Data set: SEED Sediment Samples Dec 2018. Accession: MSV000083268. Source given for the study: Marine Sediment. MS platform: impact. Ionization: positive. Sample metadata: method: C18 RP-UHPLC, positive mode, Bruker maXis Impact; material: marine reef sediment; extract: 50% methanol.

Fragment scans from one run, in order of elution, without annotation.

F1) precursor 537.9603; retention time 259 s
89.0608:4 133.0867:6 277.0963:3 481.2633:5 493.2660:3 525.2905:6 535.3088:7 535.9531:21 536.2892:18 537.9598:100

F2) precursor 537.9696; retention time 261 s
89.0603:100 124.0806:22 133.0866:92 144.0777:24 177.1127:35 305.1584:16 481.2654:23 493.2609:28 525.2855:41 535.9520:28

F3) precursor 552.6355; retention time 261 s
89.0610:3 133.0858:4 277.0957:2 321.1254:2 481.2616:2 525.2864:3 537.2855:2 550.6305:13 550.9639:13 552.6348:100

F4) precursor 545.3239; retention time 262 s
80.0552:8 87.0450:16 89.0605:71 102.0685:16 124.0803:23 133.0865:100 145.0848:11 146.0947:11 177.1106:23 481.2620:9

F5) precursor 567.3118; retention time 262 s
89.0612:4 133.0861:4 177.1098:4 210.1453:2 393.2031:2 481.2613:2 493.2650:2 565.3044:22 565.6380:12 567.3104:100

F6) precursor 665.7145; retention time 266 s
133.0852:5 177.1135:2 287.0642:4 425.1638:7 431.1781:100 432.1821:17 525.2880:2

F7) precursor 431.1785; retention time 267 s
124.9379:15 185.1150:4 186.1183:1 287.0632:13 288.0660:1 431.1783:100

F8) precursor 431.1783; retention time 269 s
124.9378:17 142.9468:1 185.1145:5 186.1225:1 287.0634:15 288.0680:1 289.0718:1 431.1779:100

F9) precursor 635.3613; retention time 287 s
160.0792:4 199.1351:8 633.3953:14 635.3618:100

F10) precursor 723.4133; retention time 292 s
199.1334:14 723.4135:100

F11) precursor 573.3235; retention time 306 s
199.1319:6 346.1987:7 551.3027:6 571.3190:18 571.8143:14 573.3247:100

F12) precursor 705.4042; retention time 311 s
445.2262:2 446.2115:2 467.1914:3 644.0087:12 645.0156:2 703.3961:3 703.8973:3 705.4027:100

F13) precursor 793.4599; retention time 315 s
225.1487:17 793.4546:100

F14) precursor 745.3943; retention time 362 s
158.9634:3 745.3929:100

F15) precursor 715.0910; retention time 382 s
128.9545:5 177.1125:4 307.2632:13 356.8694:4 644.0069:5 670.7280:7 671.0594:11 671.7255:5 713.0841:5 715.0868:100

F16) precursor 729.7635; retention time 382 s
307.2625:15 308.2686:9 357.1495:8 685.4036:13 685.7371:14 727.7504:9 729.7638:100

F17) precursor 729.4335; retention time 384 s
89.0584:6 307.2626:17 308.2650:7 685.4045:9 685.7345:12 727.4276:5 729.4320:100

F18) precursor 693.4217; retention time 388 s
133.0868:7 226.9521:5 307.2659:6 646.3825:5 690.0798:9 690.4036:10 693.4213:100

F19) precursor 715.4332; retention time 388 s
307.2642:7 350.8371:3 644.0056:4 649.9021:4 715.4349:100

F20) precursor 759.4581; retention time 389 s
89.0643:2 133.0844:3 177.1116:4 288.9216:3 307.2631:8 693.4296:4 693.9196:3 734.4418:3 759.4597:100

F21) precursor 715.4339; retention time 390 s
89.0592:1 133.0865:5 177.1122:2 307.2626:12 308.2684:2 690.0731:3 690.4182:3 690.7455:1 712.9224:1 715.4349:100

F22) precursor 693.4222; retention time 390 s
133.0864:3 307.2631:12 646.3770:3 675.3941:2 690.0730:11 690.4100:17 690.7430:9 691.0732:3 691.4074:3 693.4213:100

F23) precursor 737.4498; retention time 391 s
89.0604:2 133.0872:4 177.1124:2 307.2613:10 308.2652:2 734.0991:2 734.4370:4 734.7718:3 734.9454:2 737.4469:100

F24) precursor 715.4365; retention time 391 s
133.0865:4 307.2623:10 308.2672:2 649.3950:1 690.0704:2 690.4101:3 690.7401:1 712.4244:1 712.9226:1 715.4333:100

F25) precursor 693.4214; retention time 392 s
133.0864:4 307.2634:12 308.2654:3 646.0520:3 690.0734:10 690.4088:21 690.7409:11 691.0763:4 691.4103:3 693.4197:100

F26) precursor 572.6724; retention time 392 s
89.0606:4 93.0706:2 133.0877:6 307.2616:13 393.2112:3 481.2551:3 526.2861:3 528.9824:3 569.3092:3 572.6726:100

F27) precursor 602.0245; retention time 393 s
89.0608:4 95.0862:5 109.1002:3 164.9203:3 307.2638:15 558.0036:5 558.6661:3 600.0275:4 600.3616:3 602.0234:100

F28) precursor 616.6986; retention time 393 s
290.9253:9 307.2629:11 393.9678:22 415.9744:11 455.9899:23 475.9962:18 477.9893:40 540.0071:84 558.0161:29 616.6982:100

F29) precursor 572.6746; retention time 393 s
307.2617:6 308.2665:5 569.3140:4 570.6630:9 571.0046:4 572.6714:100

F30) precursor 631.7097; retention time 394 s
144.0749:2 145.0835:3 307.2640:8 371.1609:3 587.3480:3 587.6890:5 588.0123:4 628.4017:3 629.3730:7 631.7084:100
